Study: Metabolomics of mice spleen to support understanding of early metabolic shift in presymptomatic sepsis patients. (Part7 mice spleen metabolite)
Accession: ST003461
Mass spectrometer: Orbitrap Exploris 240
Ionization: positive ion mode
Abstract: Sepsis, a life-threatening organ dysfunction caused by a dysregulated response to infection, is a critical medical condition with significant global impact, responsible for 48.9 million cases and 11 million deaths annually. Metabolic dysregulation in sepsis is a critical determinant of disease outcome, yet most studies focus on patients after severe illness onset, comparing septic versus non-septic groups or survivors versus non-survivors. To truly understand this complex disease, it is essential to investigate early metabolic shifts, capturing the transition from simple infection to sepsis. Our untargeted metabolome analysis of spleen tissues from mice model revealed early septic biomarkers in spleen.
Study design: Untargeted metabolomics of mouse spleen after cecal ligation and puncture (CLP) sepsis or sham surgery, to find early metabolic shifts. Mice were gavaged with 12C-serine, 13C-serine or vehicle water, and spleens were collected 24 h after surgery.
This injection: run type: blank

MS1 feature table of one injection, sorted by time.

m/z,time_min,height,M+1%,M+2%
141.102,7.26,1.2e5,-,-
193.122,7.27,2.7e5,-,-
164.984,7.27,1.8e5,-,-
731.960,7.27,1.6e5,-,-
88.968,7.27,1.6e5,-,-
181.122,7.27,1.5e5,-,-
142.123,7.28,2.5e5,-,-
200.107,7.28,2.3e5,-,-
183.102,7.29,4.2e5,-,-
227.022,7.29,4.2e5,-,-
183.138,7.29,1.8e5,-,-
195.138,7.31,3.0e5,-,-
173.117,7.32,4.2e5,-,-
776.306,7.32,2.6e5,-,-
137.096,7.32,2.3e5,-,-
123.117,7.35,3.9e5,-,-
213.149,7.35,2.7e5,-,-
839.678,7.38,3.9e5,-,-
885.053,7.39,4.1e5,-,-
85.065,7.40,3.8e5,-,-
251.185,7.45,2.7e5,-,-
195.138,7.48,3.0e5,-,-
167.107,7.50,4.1e5,-,-
213.149,7.51,2.2e5,-,-
169.122,7.53,2.6e5,-,-
101.060,7.53,2.4e5,-,-
83.085,7.58,4.1e5,-,-
179.143,7.59,2.6e5,-,-
227.127,7.60,2.9e5,-,-
226.951,7.60,2.1e5,-,-
238.179,7.62,4.2e5,-,-
225.110,7.62,3.5e5,-,-
187.133,7.67,3.7e5,-,-
137.096,7.67,2.6e5,-,-
271.190,7.67,2.4e5,-,-
304.894,7.68,4.1e5,-,-
169.122,7.68,3.1e5,-,-
536.406,7.68,2.5e5,-,-
256.191,7.68,2.4e5,-,-
88.968,7.68,1.9e5,-,-
201.149,7.69,3.1e5,-,-
239.128,7.69,2.5e5,-,-
211.133,7.69,1.7e5,-,-
235.169,7.71,2.6e5,-,-
853.449,7.71,2.1e5,-,-
381.298,7.71,2.1e5,-,-
167.091,7.71,1.8e5,-,-
267.195,7.72,4.1e5,-,-
255.157,7.72,3.9e5,-,-
682.291,7.72,2.5e5,-,-
192.138,7.73,4.3e5,-,-
385.136,7.74,2.9e5,-,-
123.117,7.74,1.9e5,-,-
151.148,7.76,3.4e5,-,-
119.086,7.76,2.6e5,-,-
133.101,7.77,2.9e5,-,-
123.080,7.79,2.3e5,-,-
195.138,7.80,4.1e5,-,-
217.143,7.80,2.9e5,-,-
191.164,7.81,4.3e5,-,-
255.195,7.81,1.6e5,-,-
221.154,7.82,2.0e5,-,-
267.925,7.82,1.5e5,-,-
177.127,7.82,1.5e5,-,-
183.138,7.83,2.9e5,-,-
99.044,7.83,2.2e5,-,-
215.164,7.84,4.3e5,-,-
241.141,7.84,4.2e5,-,-
201.149,7.84,2.9e5,-,-
194.115,7.84,2.1e5,-,-
442.337,7.84,1.5e5,-,-
237.147,7.85,3.8e5,-,-
100.076,7.85,2.5e5,-,-
185.154,7.85,2.2e5,-,-
102.091,7.87,3.3e5,-,-
116.107,7.88,2.1e5,-,-
268.238,7.89,1.9e5,-,-
153.127,7.89,1.6e5,-,-
198.185,7.89,1.4e5,-,-
325.199,7.89,1.4e5,-,-
123.092,7.89,1.2e5,-,-
244.206,7.90,4.2e5,-,-
226.951,7.91,1.9e5,-,-
207.174,7.91,1.6e5,-,-
308.186,7.92,3.8e5,-,-
197.154,7.92,3.1e5,-,-
179.143,7.92,1.4e5,-,-
210.185,7.93,2.5e5,-,-
173.078,7.93,1.6e5,-,-
229.068,7.93,9.8e4,-,-
264.194,7.94,2.1e5,-,-
181.159,7.94,1.5e5,-,-
396.274,7.96,4.1e5,-,-
163.075,7.96,1.8e5,-,-
136.022,7.96,1.1e5,-,-
88.112,7.96,1.1e5,-,-
255.195,7.96,1.0e5,-,-
277.179,7.97,3.8e5,-,-
311.185,7.97,2.3e5,-,-
269.174,7.97,1.8e5,-,-
179.107,7.97,1.6e5,-,-
153.091,7.97,1.5e5,-,-
91.054,7.97,1.1e5,-,-
427.317,7.99,3.9e5,-,-
187.148,7.99,3.2e5,-,-
340.348,7.99,2.9e5,-,-
205.159,7.99,2.4e5,-,-
382.295,7.99,2.2e5,-,-
213.185,7.99,1.9e5,-,-
115.075,7.99,1.5e5,-,-
251.185,7.99,1.2e5,-,-
131.961,7.99,9.1e4,-,-
240.196,8.00,2.0e5,-,-
121.101,8.00,1.4e5,-,-
186.149,8.00,1.4e5,-,-
173.117,8.00,1.2e5,-,-
127.956,8.00,1.1e5,-,-
213.148,8.01,2.9e5,-,-
139.112,8.01,1.4e5,-,-
285.206,8.02,3.3e5,-,-
384.274,8.02,3.0e5,-,-
339.215,8.02,2.6e5,-,-
245.100,8.02,2.4e5,-,-
307.188,8.02,2.2e5,-,-
241.143,8.02,1.9e5,-,-
203.081,8.02,1.3e5,-,-
263.889,8.02,1.2e5,-,-
297.242,8.03,2.8e5,-,-
279.232,8.03,2.0e5,-,-
247.227,8.03,1.1e5,-,-
378.813,8.03,1.1e5,-,-
369.384,8.04,2.8e5,-,-
198.185,8.04,2.3e5,-,-
287.233,8.04,2.1e5,-,-
539.229,8.04,2.0e5,-,-
313.077,8.04,1.7e5,-,-
685.436,8.04,1.6e5,-,-
84.081,8.04,1.2e5,-,-
137.132,8.04,1.1e5,-,-
83.060,8.05,1.3e5,-,-
210.185,8.06,2.3e5,-,-
183.174,8.06,1.7e5,-,-
217.106,8.06,1.7e5,-,-
319.175,8.07,4.2e5,-,-
184.170,8.07,3.4e5,-,-
251.173,8.07,2.9e5,-,-
223.169,8.07,2.8e5,-,-
281.138,8.07,2.3e5,-,-
325.200,8.07,1.4e5,-,-
236.072,8.07,9.8e4,-,-
215.093,8.07,9.4e4,-,-
173.154,8.08,3.9e5,-,-
271.188,8.08,2.9e5,-,-
115.112,8.08,2.1e5,-,-
117.091,8.08,1.6e5,-,-
196.170,8.08,1.5e5,-,-
116.071,8.08,1.2e5,-,-
241.180,8.08,9.7e4,-,-
341.157,8.08,9.7e4,-,-
654.259,8.08,9.6e4,-,-
99.080,8.08,9.1e4,-,-
127.112,8.08,8.7e4,-,-
254.211,8.10,4.0e5,-,-
620.363,8.10,3.7e5,-,-
381.298,8.11,4.3e5,-,-
450.824,8.11,1.9e5,-,-
278.888,8.11,1.7e5,-,-
175.148,8.11,1.6e5,-,-
267.157,8.11,1.1e5,-,-
366.865,8.11,1.0e5,-,-
283.188,8.12,3.4e5,-,-
341.305,8.12,1.1e5,-,-
229.199,8.12,1.0e5,-,-
120.102,8.12,9.9e4,-,-
267.268,8.12,9.5e4,-,-
331.217,8.13,3.0e5,-,-
377.301,8.13,1.9e5,-,-
226.217,8.13,1.9e5,-,-
217.068,8.13,1.2e5,-,-
706.328,8.14,4.4e5,-,-
253.180,8.14,4.3e5,-,-
143.070,8.14,4.3e5,-,-
200.237,8.14,3.5e5,-,-
177.127,8.14,3.4e5,-,-
430.347,8.14,3.4e5,-,-
149.132,8.14,2.1e5,-,-
111.044,8.14,2.1e5,-,-
251.163,8.14,1.2e5,-,-
197.190,8.14,1.1e5,-,-
139.075,8.14,9.9e4,-,-
97.101,8.14,9.8e4,-,-
275.258,8.14,8.2e4,-,-
135.117,8.15,3.6e5,-,-
253.141,8.15,3.0e5,-,-
219.174,8.15,2.7e5,-,-
153.127,8.15,2.7e5,-,-
167.143,8.15,1.1e5,-,-
137.096,8.15,1.0e5,-,-
193.122,8.15,8.7e4,-,-
294.206,8.16,3.8e5,-,-
149.060,8.16,2.8e5,-,-
239.201,8.16,2.1e5,-,-
272.258,8.16,1.6e5,-,-
294.183,8.16,1.6e5,-,-
195.102,8.16,1.2e5,-,-
141.091,8.16,1.1e5,-,-
84.044,8.16,8.6e4,-,-
182.009,8.17,2.2e5,-,-
226.141,8.17,1.4e5,-,-
115.039,8.17,1.1e5,-,-
385.638,8.17,1.1e5,-,-
195.174,8.17,8.3e4,-,-
98.096,8.18,1.1e5,-,-
163.075,8.18,7.9e4,-,-
228.232,8.19,9.3e4,-,-
102.128,8.19,8.4e4,-,-
252.172,8.21,3.0e5,-,-
219.138,8.21,1.3e5,-,-
223.075,8.22,3.3e5,-,-
451.353,8.22,2.4e5,-,-
356.186,8.22,1.9e5,-,-
363.099,8.22,1.7e5,-,-
476.307,8.22,1.0e5,-,-
327.217,8.23,2.3e5,-,-
141.102,8.23,1.7e5,-,-
217.162,8.23,1.7e5,-,-
120.102,8.23,1.2e5,-,-
291.253,8.23,1.1e5,-,-
282.204,8.23,8.0e4,-,-
129.127,8.24,3.5e5,-,-
711.941,8.24,1.9e5,-,-
237.080,8.24,1.6e5,-,-
215.164,8.24,7.3e4,-,-
342.170,8.26,2.3e5,-,-
200.173,8.26,1.4e5,-,-
113.096,8.26,1.2e5,-,-
146.081,8.26,1.1e5,-,-
168.920,8.26,1.0e5,-,-
427.267,8.26,8.4e4,-,-
558.351,8.27,4.4e5,-,-
428.891,8.27,2.6e5,-,-
343.209,8.27,2.0e5,-,-
454.867,8.27,1.9e5,-,-
413.266,8.27,1.1e5,-,-
832.505,8.28,4.3e5,-,-
432.885,8.28,4.3e5,-,-
299.078,8.28,4.0e5,-,-
447.784,8.28,3.8e5,-,-
452.870,8.28,2.3e5,-,-
290.209,8.28,2.2e5,-,-
296.220,8.28,1.8e5,-,-
128.071,8.28,1.2e5,-,-
612.374,8.29,3.5e5,-,-
243.195,8.29,2.1e5,-,-
281.210,8.29,8.5e4,-,-
337.271,8.31,3.7e5,-,-
711.439,8.31,2.7e5,-,-
733.955,8.31,1.6e5,-,-
288.922,8.31,1.3e5,-,-
125.096,8.31,1.1e5,-,-
100.112,8.31,1.0e5,-,-
134.959,8.31,9.3e4,-,-
364.834,8.31,7.6e4,-,-
185.154,8.33,4.3e5,-,-
167.143,8.33,3.7e5,-,-
279.195,8.33,2.5e5,-,-
267.157,8.33,2.4e5,-,-
149.132,8.33,1.7e5,-,-
107.086,8.33,1.5e5,-,-
300.202,8.33,1.1e5,-,-
129.055,8.33,9.2e4,-,-
315.289,8.34,1.2e5,-,-
399.235,8.34,9.6e4,-,-
315.157,8.35,2.8e5,-,-
153.127,8.35,2.4e5,-,-
348.217,8.35,2.0e5,-,-
97.065,8.35,1.4e5,-,-
244.227,8.35,1.1e5,-,-
332.251,8.35,9.9e4,-,-
299.014,8.35,9.1e4,-,-
123.055,8.35,8.8e4,-,-
188.128,8.35,8.4e4,-,-
272.258,8.36,3.7e5,-,-
277.180,8.36,2.9e5,-,-
237.185,8.36,2.7e5,-,-
307.248,8.36,2.6e5,-,-
460.781,8.36,2.2e5,-,-
115.038,8.36,1.9e5,-,-
151.112,8.36,9.3e4,-,-
288.253,8.37,3.1e5,-,-
392.243,8.37,2.8e5,-,-
253.141,8.37,2.7e5,-,-
416.756,8.37,2.3e5,-,-
157.086,8.37,2.2e5,-,-
512.795,8.37,1.5e5,-,-
280.162,8.37,1.1e5,-,-
725.521,8.37,1.0e5,-,-
177.993,8.37,1.0e5,-,-
211.169,8.38,4.3e5,-,-
119.034,8.38,3.9e5,-,-
269.173,8.38,3.2e5,-,-
102.128,8.38,9.7e4,-,-
436.270,8.39,4.1e5,-,-
358.222,8.39,1.9e5,-,-
172.152,8.39,1.3e5,-,-
313.237,8.39,8.6e4,-,-
295.226,8.40,1.1e5,-,-
298.200,8.41,1.8e5,-,-
86.060,8.42,2.4e5,-,-
281.117,8.42,1.3e5,-,-
104.071,8.42,1.1e5,-,-
273.184,8.42,8.9e4,-,-
129.055,8.42,8.1e4,-,-
256.191,8.43,4.0e5,-,-
330.228,8.43,3.2e5,-,-
165.091,8.43,2.1e5,-,-
359.291,8.43,1.1e5,-,-
654.259,8.43,1.0e5,-,-
97.065,8.43,9.3e4,-,-
368.301,8.45,4.3e5,-,-
265.180,8.45,2.4e5,-,-
315.157,8.45,1.5e5,-,-
444.807,8.45,1.1e5,-,-
275.258,8.45,8.1e4,-,-
251.164,8.45,6.5e4,-,-
458.342,8.46,1.6e5,-,-
248.900,8.46,8.9e4,-,-
341.305,8.46,8.6e4,-,-
289.194,8.47,2.1e5,-,-
251.186,8.47,1.2e5,-,-
163.148,8.47,7.6e4,-,-
241.180,8.47,6.7e4,-,-
165.055,8.48,4.0e5,-,-
253.143,8.48,3.5e5,-,-
197.081,8.48,2.5e5,-,-
307.248,8.48,2.4e5,-,-
347.162,8.48,1.3e5,-,-
235.133,8.48,1.1e5,-,-
340.248,8.48,9.8e4,-,-
150.027,8.48,6.8e4,-,-
111.080,8.49,8.0e4,-,-
240.232,8.50,3.5e5,-,-
186.185,8.50,2.9e5,-,-
293.175,8.50,1.3e5,-,-
279.195,8.50,1.1e5,-,-
425.363,8.50,1.0e5,-,-
200.128,8.50,9.0e4,-,-
211.206,8.50,8.8e4,-,-
282.204,8.50,6.9e4,-,-
283.226,8.50,6.8e4,-,-
282.279,8.51,8.6e4,-,-
521.327,8.51,8.0e4,-,-
285.206,8.51,7.9e4,-,-
137.096,8.51,7.8e4,-,-
403.233,8.51,7.8e4,-,-
187.133,8.51,6.0e4,-,-
320.243,8.52,3.7e5,-,-
294.206,8.52,3.6e5,-,-
315.135,8.52,3.4e5,-,-
87.084,8.52,2.1e5,-,-
103.075,8.52,1.1e5,-,-
175.112,8.52,1.0e5,-,-
316.321,8.52,9.6e4,-,-
476.307,8.52,9.6e4,-,-
207.159,8.52,9.0e4,-,-
392.288,8.52,7.3e4,-,-
230.211,8.53,4.0e5,-,-
327.253,8.53,1.5e5,-,-
313.237,8.53,1.3e5,-,-
367.246,8.53,1.3e5,-,-
399.271,8.53,1.1e5,-,-
215.164,8.53,1.1e5,-,-
335.220,8.53,1.0e5,-,-
309.242,8.53,8.8e4,-,-
163.075,8.53,8.0e4,-,-
109.065,8.53,7.4e4,-,-
269.248,8.55,1.1e5,-,-
295.226,8.55,9.7e4,-,-
113.096,8.55,9.1e4,-,-
89.085,8.55,7.7e4,-,-
253.215,8.56,1.8e5,-,-
594.397,8.56,1.5e5,-,-
281.173,8.56,1.3e5,-,-
603.370,8.56,7.6e4,-,-
96.044,8.56,6.4e4,-,-
332.251,8.57,9.2e4,-,-
488.158,8.57,8.8e4,-,-
559.343,8.58,1.0e5,-,-
288.253,8.59,9.4e4,-,-
158.097,8.59,8.3e4,-,-
515.317,8.59,8.3e4,-,-
84.044,8.59,8.1e4,-,-
241.216,8.60,1.9e5,-,-
88.112,8.60,1.0e5,-,-
548.504,8.60,9.3e4,-,-
272.258,8.60,9.1e4,-,-
89.071,8.60,6.9e4,-,-
103.050,8.60,6.7e4,-,-
193.122,8.60,6.4e4,-,-
213.185,8.61,1.5e5,-,-
